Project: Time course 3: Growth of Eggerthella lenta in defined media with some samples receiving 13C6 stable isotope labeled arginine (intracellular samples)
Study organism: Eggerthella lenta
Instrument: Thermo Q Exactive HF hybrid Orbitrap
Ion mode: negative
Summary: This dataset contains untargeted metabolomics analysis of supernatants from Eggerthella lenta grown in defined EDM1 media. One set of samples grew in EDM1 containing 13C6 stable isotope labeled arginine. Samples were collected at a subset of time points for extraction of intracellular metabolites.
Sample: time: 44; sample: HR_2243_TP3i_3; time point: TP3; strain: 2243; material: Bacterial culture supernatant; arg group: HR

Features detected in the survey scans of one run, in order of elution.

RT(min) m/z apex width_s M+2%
9.21 229.937 1.6e5 3 -
9.21 296.820 1.1e5 6 -
9.21 233.930 9.9e4 3 -
9.21 216.854 9.8e4 4 -
9.21 210.963 9.0e4 2 -
9.21 152.002 8.0e4 5 -
9.21 233.936 6.7e4 3 -
9.21 630.819 6.0e4 12 -
9.21 259.859 5.8e4 5 -
9.21 188.942 5.6e4 3 -
9.21 532.842 5.0e4 3 -
9.21 88.040 4.4e4 10 -
9.21 346.843 4.2e4 4 -
9.21 362.876 4.0e4 3 -
9.21 564.779 3.3e4 2 -
9.21 254.914 3.1e4 12 -
9.21 198.918 3.1e4 3 -
9.21 186.934 3.0e4 2 -
9.21 215.869 1.9e4 6 -
9.21 174.947 1.6e4 3 -
9.22 444.820 1.4e5 12 -
9.22 335.875 6.3e4 3 -
9.22 289.869 5.6e4 3 -
9.22 387.846 5.5e4 3 -
9.22 166.975 3.6e4 9 -
9.22 414.887 2.3e4 11 -
9.22 196.903 2.2e4 4 -
9.22 167.997 2.0e4 4 -
9.22 124.955 1.5e4 2 -
9.24 264.952 1.9e4 7 -
9.25 116.072 2.1e5 64 -
9.25 586.855 2.0e5 7 -
9.25 512.823 2.0e5 8 -
9.25 89.025 1.8e5 9 -
9.25 73.233 7.5e4 9 -
9.25 610.800 7.3e4 7 -
9.25 392.905 6.3e4 8 -
9.25 392.849 4.1e4 11 -
9.25 295.872 3.4e4 11 -
9.25 267.011 3.1e4 4 -
9.25 472.815 2.5e4 8 -
9.25 207.051 2.4e4 13 -
9.25 97.726 2.1e4 9 -
9.25 141.031 2.1e4 33 -
9.25 97.727 2.0e4 7 -
9.25 79.967 1.8e4 10 -
9.25 640.775 1.7e4 3 -
9.26 158.925 1.2e5 7 -
9.26 542.797 8.3e4 12 -
9.26 80.963 3.5e4 7 -
9.26 374.838 2.8e4 8 -
9.26 62.964 1.9e4 9 -
9.27 276.861 1.7e5 7 -
9.27 73.231 8.6e4 9 -
9.27 178.940 6.3e4 9 -
9.27 706.814 6.1e4 8 -
9.27 276.852 2.9e4 6 -
9.27 398.886 2.4e4 8 -
9.27 782.809 2.3e4 5 -
9.27 642.775 2.2e4 10 -
9.27 490.882 2.0e4 5 -
9.28 194.999 1.7e5 4 -
9.28 293.020 7.2e4 6 -
9.28 684.832 6.7e4 7 -
9.28 414.846 6.5e4 7 -
9.28 292.904 5.9e4 10 -
9.28 78.946 5.8e4 10 -
9.28 179.884 5.2e4 11 -
9.28 78.973 5.0e4 6 -
9.28 97.974 4.3e4 8 -
9.28 194.933 2.8e4 11 -
9.28 212.019 1.9e4 33 -
9.28 180.883 1.7e4 10 -
9.28 197.900 1.7e4 11 -
9.29 78.957 4.4e4 7 -
9.29 455.813 1.7e4 11 -
9.29 390.760 1.7e4 8 -
9.30 90.988 5.6e4 15 -
9.30 97.239 2.4e4 9 -
9.30 96.701 2.3e4 8 -
9.30 195.715 1.5e4 6 -
9.31 198.893 1.3e5 12 -
9.31 608.837 1.2e5 9 -
9.31 508.995 1.1e5 5 -
9.31 608.920 6.0e4 3 -
9.31 292.908 4.8e4 8 -
9.31 411.018 3.6e4 5 -
9.31 606.972 3.4e4 4 -
9.31 203.104 2.9e4 13 -
9.31 194.964 2.8e4 8 -
9.31 207.015 2.8e4 7 -
9.31 544.798 2.7e4 11 -
9.31 804.791 2.5e4 9 -
9.31 496.864 2.3e4 7 -
9.31 80.975 2.2e4 25 -
9.31 98.956 2.0e4 11 -
9.31 439.818 1.7e4 11 -
9.32 130.051 1.8e5 20 -
9.32 194.897 1.3e5 7 -
9.33 198.899 5.9e4 12 -
